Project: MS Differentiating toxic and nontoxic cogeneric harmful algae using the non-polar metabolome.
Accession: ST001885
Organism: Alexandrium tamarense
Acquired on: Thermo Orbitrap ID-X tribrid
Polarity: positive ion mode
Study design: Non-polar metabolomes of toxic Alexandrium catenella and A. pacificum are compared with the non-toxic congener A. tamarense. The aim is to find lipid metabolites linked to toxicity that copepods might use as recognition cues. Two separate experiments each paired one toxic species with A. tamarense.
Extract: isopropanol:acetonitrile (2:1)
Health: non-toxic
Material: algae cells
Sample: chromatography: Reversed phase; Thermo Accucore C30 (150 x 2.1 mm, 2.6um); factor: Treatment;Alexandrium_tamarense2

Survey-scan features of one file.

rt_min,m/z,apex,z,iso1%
2.13,426.394,2.4e6,-,-
2.13,830.574,2.4e6,1,58
2.13,429.319,2.0e6,-,-
2.13,614.463,1.7e6,-,-
2.13,628.478,1.7e6,-,-
2.13,405.298,1.5e6,-,-
2.13,600.447,1.5e6,-,-
2.13,519.366,1.4e6,-,-
2.13,684.505,1.3e6,1,40
2.13,385.293,1.3e6,-,-
2.13,626.463,1.3e6,-,-
2.13,407.352,1.2e6,-,-
2.13,614.426,1.2e6,-,-
2.13,463.339,1.2e6,-,-
2.13,447.345,1.1e6,-,-
2.13,610.468,1.0e6,-,-
2.13,435.345,9.5e5,-,-
2.13,596.452,9.2e5,-,-
2.13,647.450,8.5e5,-,-
2.13,574.431,8.4e5,-,-
2.13,829.578,8.1e5,-,-
2.13,754.547,8.1e5,-,-
2.13,661.465,8.0e5,-,-
2.13,774.558,7.7e5,-,-
2.13,689.460,7.3e5,-,-
2.13,677.460,6.9e5,-,-
2.13,558.473,6.9e5,-,-
2.13,886.568,6.8e5,-,-
2.13,702.515,6.8e5,-,-
2.13,621.434,6.8e5,-,-
2.13,661.429,6.7e5,-,-
2.14,380.337,2.9e6,-,-
2.14,670.489,1.4e6,-,-
2.14,658.489,1.3e6,-,-
2.14,363.326,1.3e6,-,-
2.14,686.484,1.0e6,-,-
2.14,530.442,8.7e5,-,-
2.14,633.434,8.3e5,-,-
2.14,756.526,8.2e5,-,-
2.14,461.324,7.6e5,-,-
2.14,619.382,7.4e5,-,-
2.14,786.536,7.0e5,-,-
2.15,468.441,4.2e6,1,32
2.15,542.442,3.1e6,1,30
2.15,482.457,2.9e6,1,30
2.15,570.436,2.4e6,-,-
2.15,584.452,2.3e6,1,34
2.15,835.529,2.1e6,1,67
2.15,319.284,1.8e6,-,-
2.15,472.400,1.8e6,-,-
2.15,547.397,1.7e6,-,-
2.15,642.494,1.7e6,1,39
2.15,363.311,1.6e6,-,-
2.15,311.237,1.5e6,-,-
2.15,698.520,1.3e6,-,-
2.15,495.405,1.3e6,-,-
2.15,477.355,1.2e6,1,40
2.15,870.573,1.1e6,1,56
2.15,730.531,1.1e6,-,-
2.15,297.279,1.1e6,-,-
2.15,524.431,1.0e6,-,-
2.15,505.350,1.0e6,-,-
2.15,596.416,9.8e5,-,-
2.15,630.494,9.6e5,-,-
2.15,575.392,9.2e5,-,-
2.15,535.361,8.7e5,-,-
2.15,503.371,8.6e5,-,-
2.15,451.342,8.5e5,-,-
2.15,573.413,8.3e5,-,-
2.15,483.368,8.3e5,-,-
2.15,551.431,8.3e5,-,-
2.15,377.341,8.2e5,-,-
2.15,770.578,8.1e5,-,-
2.15,531.366,8.0e5,-,-
2.15,531.274,7.9e5,-,-
2.15,688.499,7.7e5,-,-
2.15,534.385,7.6e5,-,-
2.15,449.324,7.5e5,-,-
2.15,559.397,6.9e5,-,-
2.16,411.347,4.5e6,1,26
2.16,353.305,4.3e6,1,23
2.16,528.426,3.4e6,1,27
2.16,653.345,3.2e6,1,35
2.16,631.363,3.1e6,1,35
2.16,398.363,3.1e6,1,28
2.16,409.331,2.7e6,1,31
2.16,654.458,2.4e6,1,37
2.16,433.329,2.0e6,-,-
2.16,453.394,2.0e6,-,-
2.16,480.787,1.9e6,2,53
2.16,598.468,1.9e6,1,39
2.16,686.505,1.8e6,-,-
2.16,718.468,1.5e6,-,-
2.16,481.389,1.4e6,-,-
2.16,544.385,1.4e6,-,-
2.16,370.332,1.3e6,-,-
2.16,719.471,1.3e6,-,-
2.16,393.336,1.3e6,-,-
2.16,630.458,1.2e6,1,45
2.16,654.494,1.2e6,1,41
2.16,728.531,1.1e6,-,-
2.16,588.447,9.8e5,-,-
2.16,848.585,9.6e5,-,-
2.16,335.295,9.5e5,-,-
2.16,603.423,9.1e5,-,-
2.16,590.351,9.0e5,-,-
2.16,698.484,8.9e5,-,-
2.16,733.487,8.8e5,-,-
2.16,435.383,8.4e5,-,-
2.16,525.415,7.6e5,-,-
2.16,515.414,7.3e5,-,-
2.16,511.400,7.2e5,-,-
2.16,509.384,6.9e5,-,-
2.16,657.477,6.9e5,-,-
2.16,620.437,6.8e5,-,-
2.17,676.421,3.3e6,1,43
2.17,642.479,2.4e6,1,28
2.17,744.505,2.1e6,1,59
2.17,481.786,2.1e6,2,48
2.17,568.457,2.1e6,1,33
2.17,496.436,1.9e6,1,32
2.17,440.410,1.6e6,-,-
2.17,790.589,1.2e6,-,-
2.17,312.363,1.0e6,-,-
2.18,724.411,3.0e6,1,39
2.18,738.426,2.4e6,1,44
2.18,682.363,2.1e6,-,-
2.18,637.306,1.9e6,-,-
2.18,554.442,1.7e6,-,-
2.18,488.794,1.1e6,-,-
2.18,602.463,7.2e5,-,-
2.19,598.453,3.0e6,1,25
2.19,642.458,1.4e6,1,35
2.19,487.795,1.1e6,-,-
2.19,746.563,1.1e6,-,-
2.19,742.547,1.0e6,-,-
2.19,710.521,9.2e5,-,-
2.19,754.583,7.9e5,-,-
2.19,669.513,7.0e5,-,-
2.20,609.198,4.5e6,1,40
2.20,669.256,3.7e6,1,52
2.20,425.363,3.3e6,1,26
2.20,554.426,2.8e6,-,-
2.20,470.420,2.6e6,-,-
2.20,428.373,2.6e6,-,-
2.20,383.316,2.6e6,1,34
2.20,702.536,2.3e6,-,-
2.20,556.457,2.2e6,-,-
2.20,964.563,1.8e6,1,48
2.20,962.548,1.8e6,1,46
2.20,656.452,1.7e6,1,57
2.20,420.332,1.6e6,-,-
2.20,586.468,1.6e6,-,-
2.20,596.489,1.4e6,-,-
2.20,365.305,1.2e6,-,-
2.20,624.484,1.1e6,-,-
2.20,441.357,1.1e6,-,-
2.20,571.476,9.6e5,-,-
2.20,559.382,9.6e5,-,-
2.20,449.362,8.9e5,-,-
2.20,742.510,7.3e5,-,-
2.20,518.348,7.0e5,-,-
2.21,614.484,2.3e6,1,32
2.21,1217.389,2.2e6,1,86
2.21,468.405,2.2e6,1,29
2.21,658.510,2.1e6,1,46
2.21,510.400,1.6e6,-,-
2.21,465.394,1.6e6,-,-
2.21,353.389,1.1e6,-,-
2.21,700.536,1.1e6,-,-
2.21,483.404,1.0e6,-,-
2.21,726.515,8.6e5,-,-
2.21,844.557,7.9e5,-,-
2.21,650.225,7.8e5,-,-
2.21,868.509,2.8e6,1,40
2.21,279.232,1.8e6,-,-
2.21,356.316,1.5e6,-,-
2.21,538.483,1.4e6,1,35
2.21,582.473,1.4e6,-,-
2.21,339.289,1.2e6,-,-
2.21,712.536,1.1e6,-,-
2.21,347.294,1.0e6,-,-
2.21,369.384,8.9e5,-,-
2.21,515.356,7.4e5,-,-
2.22,570.458,3.7e6,1,25
2.22,367.321,3.6e6,1,29
2.22,351.253,2.7e6,-,-
2.22,423.347,2.3e6,1,27
2.22,510.452,2.3e6,1,38
2.22,412.379,2.1e6,-,-
2.22,552.499,1.5e6,-,-
2.22,466.374,1.2e6,-,-
2.22,389.269,1.1e6,-,-
2.22,449.399,1.0e6,-,-
2.22,349.310,1.0e6,-,-
2.22,597.492,7.0e5,-,-
2.22,796.594,7.0e5,-,-
2.23,484.436,4.8e6,1,32
2.23,482.420,2.1e6,1,33
2.23,454.426,1.9e6,1,33
2.23,756.562,9.6e5,-,-
2.23,391.357,9.5e5,-,-
2.24,526.431,3.3e6,1,24
2.24,526.483,2.5e6,1,43
2.24,666.458,2.5e6,1,49
2.24,540.462,2.2e6,1,34
2.24,614.499,1.3e6,-,-
2.24,430.389,1.2e6,-,-
2.24,538.447,1.0e6,-,-
2.24,531.387,9.9e5,-,-
2.24,772.521,8.3e5,-,-
2.24,471.424,7.8e5,-,-
2.24,493.389,6.8e5,-,-
2.25,680.473,3.9e6,1,40
2.25,554.176,2.3e6,-,-
2.25,592.388,2.3e6,1,36
2.25,868.557,2.2e6,1,46
2.25,598.504,2.2e6,-,-
2.25,610.504,2.1e6,-,-
2.25,487.361,1.9e6,-,-
2.25,612.484,1.8e6,1,45
2.25,461.360,1.8e6,-,-
2.25,600.484,1.5e6,-,-
2.25,684.541,1.4e6,-,-
2.25,656.510,1.4e6,1,45
2.25,682.525,1.4e6,-,-
2.25,668.546,1.3e6,-,-
2.25,624.520,1.3e6,-,-
2.25,469.389,1.3e6,-,-
2.25,486.415,1.3e6,-,-
2.25,638.536,1.2e6,-,-
2.25,566.514,1.2e6,-,-
2.25,696.541,1.1e6,-,-
2.25,580.494,1.1e6,-,-
2.25,668.510,1.1e6,-,-
2.25,694.489,1.1e6,-,-
2.25,728.567,1.0e6,-,-
2.25,724.536,1.0e6,-,-
2.25,655.534,1.0e6,-,-
2.25,774.552,9.6e5,-,-
2.25,770.542,9.5e5,-,-
2.25,744.562,9.2e5,-,-
2.25,716.531,9.0e5,-,-
2.25,556.363,8.8e5,-,-
2.25,658.525,8.8e5,-,-
2.25,756.457,8.6e5,-,-
2.25,768.562,8.3e5,-,-
2.25,447.345,8.1e5,-,-
2.25,724.573,7.9e5,-,-
2.25,786.573,7.9e5,-,-
2.25,638.499,7.8e5,-,-
2.25,594.509,7.5e5,-,-
2.25,566.478,6.9e5,-,-
2.25,686.557,6.9e5,-,-
2.25,814.604,6.7e5,-,-
2.26,438.379,3.1e6,1,25
2.26,816.490,2.6e6,1,58
2.26,443.334,1.9e6,-,-
2.26,472.400,1.9e6,1,30
2.26,437.363,1.6e6,-,-
2.26,500.431,1.5e6,1,38
2.26,736.479,9.4e5,-,-
2.26,371.101,8.8e5,-,-
2.26,898.604,8.1e5,-,-
2.26,652.515,7.7e5,-,-
2.26,569.497,7.3e5,-,-
2.26,633.434,6.7e5,-,-
2.27,381.420,3.7e6,-,-
2.27,557.461,9.8e5,-,-
2.27,397.237,9.1e5,-,-
2.27,682.489,7.5e5,-,-
2.27,641.518,6.6e5,-,-
2.28,388.394,5.0e6,1,24
2.28,394.353,2.7e6,-,-
2.28,524.467,1.9e6,1,37
2.28,570.379,1.4e6,-,-
2.28,399.308,1.1e6,-,-
2.28,848.631,1.1e6,-,-
2.28,393.373,9.7e5,-,-
2.28,566.372,8.9e5,-,-
2.28,507.404,8.4e5,-,-
2.28,636.447,7.0e5,-,-
2.29,526.447,3.2e6,-,-
2.29,409.368,1.4e6,-,-
2.29,804.605,1.4e6,-,-
2.29,377.326,1.4e6,-,-
2.29,455.373,8.8e5,-,-
2.29,627.503,6.9e5,-,-
2.30,532.421,4.3e6,-,-
2.30,519.407,2.3e6,-,-
2.30,426.394,2.2e6,1,32
2.30,333.300,1.9e6,-,-
2.30,596.525,1.8e6,-,-
2.30,800.495,1.7e6,1,56
2.30,351.326,1.7e6,-,-
2.30,760.578,1.7e6,-,-
2.30,289.216,1.7e6,-,-
2.30,350.327,1.6e6,-,-
2.30,509.420,1.5e6,1,34
2.30,552.462,1.4e6,-,-
2.30,654.531,1.3e6,-,-
2.30,786.537,1.1e6,-,-
2.30,488.794,1.0e6,-,-
2.30,823.461,8.6e5,-,-
2.30,666.531,7.6e5,-,-
2.31,494.803,4.2e6,2,61
2.31,716.552,2.2e6,1,39
2.31,992.595,1.6e6,1,57
2.31,670.525,1.5e6,-,-
2.31,990.579,1.2e6,1,56
2.31,672.505,9.0e5,-,-
2.31,772.536,8.6e5,-,-
2.31,860.589,8.3e5,-,-
2.31,463.415,8.2e5,-,-
2.31,880.509,7.6e5,-,-
2.31,629.481,7.2e5,-,-
2.31,535.436,7.1e5,-,-
2.31,694.562,7.1e5,-,-
2.31,758.578,7.0e5,-,-
2.32,495.802,3.7e6,2,52
2.32,672.526,2.6e6,1,49
2.32,554.478,2.5e6,1,39
2.32,501.811,2.3e6,2,60
2.32,582.509,2.0e6,1,46
2.32,502.810,1.6e6,2,80
2.32,628.515,1.5e6,-,-
2.32,444.405,1.4e6,-,-
2.32,662.463,1.3e6,-,-
2.32,686.520,1.2e6,-,-
2.32,714.552,9.9e5,-,-
2.32,496.473,9.7e5,-,-
2.32,527.450,9.4e5,-,-
2.32,602.427,8.9e5,-,-
2.32,784.594,8.6e5,-,-
2.32,487.795,7.7e5,-,-
2.32,472.436,7.6e5,-,-
2.32,599.508,7.6e5,-,-
2.32,798.609,7.5e5,1,58
2.32,568.530,7.0e5,-,-
2.32,508.472,6.9e5,-,-
2.32,544.457,6.7e5,-,-
2.32,620.393,2.0e6,1,38
2.32,626.499,1.9e6,-,-
2.32,370.368,1.6e6,1,33
2.32,542.478,1.4e6,1,54
2.32,710.557,1.2e6,-,-
2.32,642.531,1.1e6,-,-
2.32,427.303,8.9e5,-,-
2.32,398.399,8.7e5,-,-
2.32,782.614,8.4e5,-,-
2.32,611.508,8.2e5,-,-
2.32,608.525,8.1e5,-,-
2.32,477.355,7.6e5,-,-
2.32,648.447,7.5e5,-,-
2.32,805.450,7.5e5,-,-
2.32,768.599,7.1e5,-,-
2.32,615.503,6.9e5,-,-
2.33,628.500,3.4e6,1,38
2.33,802.511,1.3e6,1,46
2.33,570.509,8.7e5,-,-
2.33,419.313,7.8e5,-,-
2.34,584.473,4.0e6,1,29
2.34,838.547,1.9e6,1,68
2.34,514.447,1.4e6,-,-
2.34,726.552,1.2e6,-,-
2.34,479.410,1.0e6,-,-
2.34,734.521,9.8e5,-,-
2.34,644.510,7.7e5,-,-
2.34,924.640,7.3e5,-,-
2.34,612.556,7.0e5,-,-
2.34,800.589,6.7e5,-,-
2.35,706.489,2.6e6,1,62
2.35,421.368,1.9e6,1,41
2.35,640.515,1.5e6,-,-
2.35,589.429,1.5e6,-,-
2.35,341.248,1.4e6,-,-
2.35,728.510,1.2e6,-,-
2.35,654.458,8.9e5,-,-
2.35,782.578,8.0e5,-,-
2.35,672.541,7.9e5,-,-
2.35,441.394,7.6e5,-,-
2.35,742.583,7.5e5,-,-
2.35,497.420,7.4e5,-,-
2.35,383.352,7.2e5,-,-
2.35,1013.545,6.9e5,-,-
2.35,365.342,6.8e5,-,-
2.36,540.447,4.9e6,1,32
2.36,720.505,2.2e6,1,46
2.36,584.489,2.2e6,1,48
2.36,545.403,1.6e6,1,44
2.36,173.448,1.1e6,-,-
2.36,878.599,1.1e6,-,-
2.36,696.578,1.1e6,-,-
2.36,584.525,9.7e5,-,-
2.36,656.546,9.6e5,-,-
2.36,596.395,8.4e5,-,-
2.36,880.579,8.3e5,-,-
2.36,740.604,8.1e5,-,-
2.36,669.549,8.1e5,-,-
2.36,880.614,7.8e5,-,-
